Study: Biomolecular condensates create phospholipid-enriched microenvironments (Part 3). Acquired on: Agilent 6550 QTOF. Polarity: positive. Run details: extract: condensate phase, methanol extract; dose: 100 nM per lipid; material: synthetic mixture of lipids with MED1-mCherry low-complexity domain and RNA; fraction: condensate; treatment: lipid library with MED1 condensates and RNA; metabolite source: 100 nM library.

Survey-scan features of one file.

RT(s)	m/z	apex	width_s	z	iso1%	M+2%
147	188.091	8.7e3	18	-	-	-
147	547.473	8.7e3	5	-	-	-
147	221.148	7.5e3	6	-	-	-
147	332.330	4.2e4	6	-	-	-
147	292.225	3.6e4	7	-	-	-
147	298.309	2.2e4	6	-	-	-
147	192.174	2.0e4	8	-	-	-
147	290.248	1.9e4	9	-	-	-
147	291.266	1.8e4	13	-	-	-
147	306.242	1.7e4	7	-	-	-
147	304.263	1.7e4	8	-	-	-
147	263.234	1.5e4	14	-	-	-
147	224.128	1.3e4	35	-	-	-
147	333.324	1.2e4	11	-	-	-
147	326.341	1.2e4	4	-	-	-
147	229.107	1.1e4	6	-	-	-
147	964.706	1.0e4	4	-	-	-
147	251.199	9.8e3	14	-	-	-
147	204.088	8.6e3	10	-	-	-
147	862.647	8.5e3	10	-	-	-
148	270.279	2.2e4	5	-	-	-
148	180.087	2.1e4	9	-	-	-
148	236.201	1.8e4	6	-	-	-
148	505.372	1.2e4	5	-	-	-
148	298.275	1.0e4	6	-	-	-
150	276.231	2.1e4	7	-	-	-
150	948.719	2.1e4	10	1	57	-
150	282.279	1.5e4	8	-	-	-
150	222.186	1.1e4	5	-	-	-
150	256.263	3.7e4	5	-	-	-
150	163.076	3.5e4	5	-	-	-
150	262.214	2.3e4	6	-	-	-
150	264.195	2.2e4	27	-	-	-
150	194.154	1.7e4	6	-	-	-
150	341.196	1.5e4	41	-	-	-
152	228.232	2.4e4	4	-	-	-
152	816.640	1.9e4	21	-	-	-
154	368.254	2.9e4	61	-	-	-
154	150.076	2.5e4	9	-	-	-
154	267.123	1.9e4	48	-	-	-
